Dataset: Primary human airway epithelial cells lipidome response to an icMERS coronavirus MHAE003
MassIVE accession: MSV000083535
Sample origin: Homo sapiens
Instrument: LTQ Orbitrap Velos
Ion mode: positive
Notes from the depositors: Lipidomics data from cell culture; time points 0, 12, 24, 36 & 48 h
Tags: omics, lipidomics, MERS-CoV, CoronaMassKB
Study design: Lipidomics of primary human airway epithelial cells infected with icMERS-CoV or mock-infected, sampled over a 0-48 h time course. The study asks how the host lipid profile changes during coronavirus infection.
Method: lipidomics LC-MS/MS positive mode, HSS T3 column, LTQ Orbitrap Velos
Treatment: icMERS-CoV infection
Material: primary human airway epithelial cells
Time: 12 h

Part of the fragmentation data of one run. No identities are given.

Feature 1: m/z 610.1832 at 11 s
149.0447 15
167.0552 6
221.0841 25
225.0422 3
239.0946 15
281.0509 11
285.0094 27
299.0615 21
344.9765 4
355.0695 100
373.0797 2
400.9846 10
415.0359 10
418.9952 8

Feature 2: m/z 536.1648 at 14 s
149.0448 49
167.0555 20
221.0841 10
223.0636 10
225.0426 4
239.0950 7
281.0512 53
299.0618 100
326.9649 3
341.0174 7
344.9762 22
355.0697 2
359.0286 17
415.0363 44
503.1062 3

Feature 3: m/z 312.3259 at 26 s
104.1416 3
109.1429 3
125.0686 7
128.1574 5
144.1708 3
150.1821 2
163.0744 5
180.0644 2
181.0304 3
223.2412 5
226.8993 5
241.2548 7
249.9979 5
252.1476 19
254.2260 3
282.7480 8
294.3626 100
296.3508 3

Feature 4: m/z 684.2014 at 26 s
149.0448 23
167.0554 7
221.0841 31
223.0642 3
225.0427 28
239.0947 19
266.9971 2
281.0520 10
285.0099 19
295.1028 2
299.0616 16
341.0174 41
355.0697 54
359.0284 100
400.9834 8
415.0354 3
418.9952 9
429.0883 37
475.0037 4
477.0842 2

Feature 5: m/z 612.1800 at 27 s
146.1091 5
149.0448 58
150.0443 10
151.0417 16
167.0556 26
169.0513 6
221.0840 65
222.0841 19
223.0806 18
225.0427 9
239.0947 36
240.0955 10
241.0908 18
268.9786 4
281.0510 27
282.0523 12
283.0487 16
285.0097 89
286.0092 40
287.0068 68
299.0617 40
300.0609 17
301.0594 36
344.9780 13
346.9748 18
355.0692 54
356.0703 40
357.0677 100
361.0208 5
400.9820 12
401.9875 6
402.9821 35
417.0353 11
418.9955 8
419.9881 6
420.9933 21

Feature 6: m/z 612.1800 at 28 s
221.1482 4
281.1313 3
283.2822 5
355.1896 55
356.1856 44
357.1629 100
371.2069 3
372.3144 2
373.2321 7
531.4853 2
579.2364 12
594.1157 7
595.2536 9

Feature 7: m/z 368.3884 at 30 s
149.9778 4
155.0689 4
165.2096 3
181.2227 7
195.2231 5
207.2466 9
228.8016 6
270.2687 5
277.2435 6
280.3146 12
281.2570 4
286.0800 5
288.9561 8
298.9801 6
304.3478 5
308.3015 6
309.3081 19
310.2851 10
322.3453 13
324.6920 12
325.3755 6
327.3085 100
332.1690 8
333.1743 18
338.7787 4
342.2455 7
351.3276 57
353.0456 4

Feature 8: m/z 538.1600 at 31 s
97.8649 2
149.0448 57
150.0429 5
151.0417 17
167.0556 19
168.0560 3
169.0539 3
175.0615 3
188.8024 3
221.0833 11
222.0862 3
223.0645 13
224.0637 6
225.0440 3
225.0592 3
239.0938 5
241.0909 4
281.0510 41
282.0524 18
283.0484 54
299.0618 86
300.0626 38
301.0589 100
341.0172 4
343.0161 8
344.9748 6
345.9790 5
346.9729 13
359.0292 6
360.0304 8
361.0257 20
415.0365 11
416.0358 17
417.0345 99
424.2414 3
505.1065 28

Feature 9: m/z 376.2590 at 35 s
99.1081 13
102.0530 5
139.1201 8
157.1133 12
161.1511 12
171.1399 5
181.1408 6
233.1526 5
243.1988 9
244.1365 6
246.2649 8
258.1985 5
276.0797 6
278.1699 7
279.0760 8
285.1868 8
286.1741 6
288.2495 5
293.3499 28
299.3593 6
302.2859 13
313.2962 27
314.1500 14
316.1080 28
317.1725 8
318.1370 16
330.0108 7
331.3716 32
332.0617 10
335.1412 9
340.1925 6
341.2234 37
346.3963 9
358.3234 100
359.2863 74
360.0414 6

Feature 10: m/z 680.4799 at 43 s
169.1900 5
243.1877 4
279.1535 4
337.3807 6
372.4319 4
479.2901 4
495.6774 10
513.1355 4
522.5187 5
534.6023 6
547.3113 3
551.1595 4
562.2112 4
567.6350 5
568.4306 4
569.6395 3
582.5222 5
583.3766 5
591.7807 6
595.5541 9
600.7089 11
605.2124 4
617.9030 6
620.1818 9
621.3616 11
622.8132 5
624.5270 32
632.8296 13
634.5327 4
636.6457 5
638.6010 9
644.4052 14
656.1550 12
662.5527 100
663.4980 30
664.5550 4

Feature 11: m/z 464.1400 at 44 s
171.1250 3
264.2132 3
347.8406 2
352.2780 2
374.6827 3
390.6995 2
401.3224 5
404.1491 4
419.2749 13
432.4619 2
445.8276 11
446.5428 15
447.2949 100

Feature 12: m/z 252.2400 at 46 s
116.1490 2
117.1198 3
126.1210 4
140.1603 55
153.1916 100
153.9667 5
155.1985 14
160.0883 2
165.1512 3
166.1828 5
179.1418 3
181.2175 4
192.2251 5
210.2393 7
211.0714 7
222.1976 2
225.0188 3
234.2982 68
235.1276 20
235.9098 3

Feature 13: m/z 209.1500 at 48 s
96.9023 4
147.0948 16
149.1845 100
149.8138 27
152.9510 4
153.8035 6
163.1763 72
177.1336 13
184.0738 2
192.1702 59

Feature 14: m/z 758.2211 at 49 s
149.0451 63
149.8603 4
167.0559 19
178.7925 5
184.0733 12
213.7994 4
221.0845 35
225.0430 23
236.1976 4
239.0948 25
281.0515 49
285.0109 11
299.0617 100
341.0176 38
344.9758 17
355.0703 39
359.0291 70
415.0363 53
429.0893 15
451.7477 4
463.3725 6
553.1940 4
595.2513 4
687.8784 4
726.0621 4

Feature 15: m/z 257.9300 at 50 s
100.0164 9
103.9394 7
111.0788 8
113.0599 13
126.8820 8
170.1289 7
216.9092 12
225.2531 9
257.9328 100

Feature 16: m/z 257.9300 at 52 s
126.9622 4
146.1763 2
152.1381 3
165.1870 6
183.1753 7
186.0819 3
199.2550 25
211.2151 5
217.1359 10
217.9459 2
222.2107 5
223.2572 9
241.2723 100
241.9045 14
250.8450 3

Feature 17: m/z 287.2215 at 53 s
97.0050 6
98.9843 3
106.9187 3
111.0203 3
125.0004 3
139.1122 4
160.9767 5
162.9723 3
177.0676 100
185.1174 6
203.1278 10
224.9659 5
246.0159 10

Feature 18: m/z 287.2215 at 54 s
173.1066 4
185.2036 12
185.8356 3
189.1047 3
200.9370 3
202.0768 3
203.2075 6
215.2362 3
216.2433 2
225.1917 2
227.2417 12
227.9615 4
229.2435 6
242.2913 4
243.2284 3
245.2742 100
246.2090 7
269.3278 53
271.0860 6

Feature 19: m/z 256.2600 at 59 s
111.1420 8
116.0909 4
121.0609 4
132.9711 3
136.9572 16
142.1876 13
152.1508 12
156.1814 8
175.2187 19
177.1914 3
181.1602 4
185.2371 17
186.1495 3
196.2370 100
197.2238 46
197.9463 9
199.1627 6
213.0247 21
214.2431 36
214.9689 13
215.8992 22
221.2505 33
224.0129 7
228.2870 6
233.1385 5
237.2122 7
241.8880 3

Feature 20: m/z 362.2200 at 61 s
99.1252 9
101.0445 8
117.0124 6
127.1120 5
153.1064 7
178.1673 8
183.2016 15
192.0922 6
204.1670 9
213.1628 4
232.2516 48
232.8795 9
272.2964 9
273.1949 17
278.0795 4
281.2661 13
283.3480 13
291.2908 10
292.1931 10
299.2529 71
303.2401 14
305.0609 4
306.1014 7
317.1471 74
319.2385 7
320.9840 12
327.3333 45
329.1321 6
332.6700 5
343.4096 7
345.3378 100
345.9807 13
346.8817 15

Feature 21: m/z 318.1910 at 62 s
142.9807 5
155.2036 3
155.9290 8
159.1142 8
169.2165 12
176.1473 15
178.1821 15
203.0680 24
205.2026 8
215.0587 3
215.9764 7
227.1852 2
272.3056 7
274.2314 6
300.2307 100
302.1210 5

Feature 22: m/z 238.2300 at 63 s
130.8515 3
135.1603 3
138.1453 96
139.1563 100
160.1463 2
177.2232 7
179.1904 12
180.2036 5
193.2222 23
194.2287 4
195.1870 10
196.1450 24
197.1100 45
202.1120 6
203.0100 3
219.1401 6
220.2691 69
222.0060 3

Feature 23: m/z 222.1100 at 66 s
89.1188 6
125.8554 6
149.9034 29
162.0965 36
163.1422 100
176.1450 3
181.1222 96
201.7803 7
205.9696 7

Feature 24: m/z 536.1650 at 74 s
149.0449 45
167.0554 18
221.0842 10
223.0635 9
225.0427 3
239.0947 6
281.0512 51
299.0618 100
326.9645 3
341.0179 7
344.9763 23
355.0699 3
359.0284 16
415.0363 46
503.1063 3

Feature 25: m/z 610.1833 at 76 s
149.0449 17
167.0554 5
221.0842 24
225.0424 2
239.0948 16
281.0514 11
285.0098 27
299.0618 21
344.9764 5
355.0698 100
400.9849 9
415.0365 10
418.9954 8
489.0564 2

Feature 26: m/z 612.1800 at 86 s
149.0450 31
151.0413 4
167.0557 10
169.0506 3
175.1314 2
221.0845 32
222.0847 8
223.0806 13
225.0440 5
239.0949 21
240.0959 6
241.0906 7
281.0515 10
282.0503 4
283.0493 8
285.0097 35
286.0101 13
287.0067 31
299.0612 22
300.0622 9
301.0584 17
344.9773 4
346.9741 5
355.0699 58
356.0706 38
357.0675 100
400.9879 3
401.9842 3
402.9829 13
416.0367 3
417.0343 12
418.9971 4
419.9927 3
420.9937 11
491.0502 3
595.1114 2

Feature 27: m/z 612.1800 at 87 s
221.1443 3
222.1975 3
267.0869 2
281.1195 4
282.0933 4
283.1491 2
355.1369 59
356.1568 35
357.1709 100
373.1536 6
417.1582 2
491.2242 3
579.2188 9
594.0756 6
595.3002 8

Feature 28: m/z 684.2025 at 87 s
149.0449 29
167.0555 11
221.0843 31
223.0626 6
225.0431 30
239.0950 20
281.0513 11
285.0098 19
299.0614 16
341.0176 39
355.0699 53
359.0287 100
400.9840 7
415.0344 4
418.9934 7
429.0895 34
475.0011 5

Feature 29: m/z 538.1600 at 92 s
90.1281 3
143.0757 3
149.0449 75
150.0438 8
151.0415 19
167.0553 24
169.0521 7
221.0840 14
223.0645 15
224.0632 4
225.0471 5
225.0527 5
239.0957 10
240.1009 3
241.0921 6
281.0509 46
282.0518 20
283.0482 58
299.0615 81
300.0620 38
301.0589 100
328.9666 4
341.0216 3
342.0185 4
343.0143 7
344.9747 12
345.9771 7
346.9746 31
359.0284 5
360.0265 5
361.0257 25
361.3832 2
415.0339 9
416.0369 12
417.0345 84
505.1020 8

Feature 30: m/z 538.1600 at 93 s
281.2073 8
282.1832 4
283.2430 11
503.7210 2
505.2621 40
520.4354 11
521.3436 100

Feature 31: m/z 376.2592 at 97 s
99.1338 26
121.9904 5
125.0565 12
157.1476 16
164.0891 10
167.0147 7
169.1709 12
176.1535 6
205.9687 10
232.2419 6
237.0058 6
240.8521 7
277.0341 11
282.3015 7
286.3311 7
291.2799 6
294.8039 13
299.0167 6
312.1449 6
314.1448 13
317.2868 23
318.2863 6
330.7284 27
334.0963 9
335.1221 15
341.3550 40
358.3544 76
359.1992 100
360.2429 7

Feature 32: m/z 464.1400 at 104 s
152.1931 3
310.2055 2
383.3795 3
401.4229 4
404.1608 5
419.5102 11
420.3582 2
421.0307 2
428.1034 3
429.3115 6
445.8010 11
446.7105 29
447.3708 100
448.3965 3

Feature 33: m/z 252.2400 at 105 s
138.1637 31
140.1510 16
153.1565 27
154.0427 2
155.1690 6
180.1993 100
180.9389 3
234.1811 12
235.2769 9

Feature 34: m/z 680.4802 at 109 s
378.3683 15
383.4568 9
426.4647 10
435.4881 8
441.5059 10
452.9026 7
473.0326 6
480.2332 8
482.7843 8
494.2561 7
495.5948 13
521.3432 8
533.3511 13
549.2527 7
567.9265 7
568.6094 7
575.3349 12
599.5942 9
600.2415 8
617.7846 20
620.1317 18
620.9896 7
622.1710 10
623.5463 10
624.6799 47
632.5938 8
635.6663 15
637.4866 12
638.4276 12
648.0290 6
649.5849 6
653.1252 17
662.2236 53
662.8736 100
663.6603 19
672.0833 10

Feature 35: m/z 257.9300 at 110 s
90.1020 6
94.9644 6
96.0440 8
113.0597 8
146.0458 8
161.8358 8
198.9015 9
216.9105 20
230.2035 7
257.9325 100

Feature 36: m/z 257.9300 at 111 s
81.0987 3
110.9839 2
128.0933 5
130.1256 2
159.1042 3
162.1201 3
168.8880 6
184.1403 11
197.2349 3
201.1883 4
213.2319 7
216.2494 4
217.0346 59
222.1676 11
223.2426 10
235.0942 5
239.2933 39
240.1796 63
241.2549 100

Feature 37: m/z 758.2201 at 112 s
109.9755 3
118.9989 5
149.0448 56
167.0554 20
184.0730 6
221.0837 32
225.0430 25
239.0945 22
245.2779 4
262.9973 4
277.0862 3
281.0511 56
285.0097 9
299.0619 100
326.9579 4
341.0170 20
344.9762 15
355.0693 40
359.0288 71
415.0366 50
418.9959 4
429.0881 13
536.4334 4
641.4518 3
667.7670 3
689.4352 4
730.2508 4

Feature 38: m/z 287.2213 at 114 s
97.0046 4
98.9841 3
123.1144 3
124.9995 4
160.9768 5
177.0675 100
181.7996 2
185.1173 8
203.1275 9
224.9658 4
246.0159 7

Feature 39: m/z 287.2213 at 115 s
129.1165 5
147.1599 2
151.1436 6
153.1968 2
171.1992 3
189.2335 3
213.2711 5
227.2036 22
231.2921 3
242.9944 6
245.2590 100
246.1583 5
261.2707 3
269.2262 30
270.2085 10
271.3378 2

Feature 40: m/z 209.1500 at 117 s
54.9299 26
99.0195 17
121.1111 33
126.0237 11
137.1793 15
148.0321 9
149.1303 36
149.8341 23
150.8801 27
152.1215 58
153.1934 48
167.0716 31
181.2045 60
191.9786 100
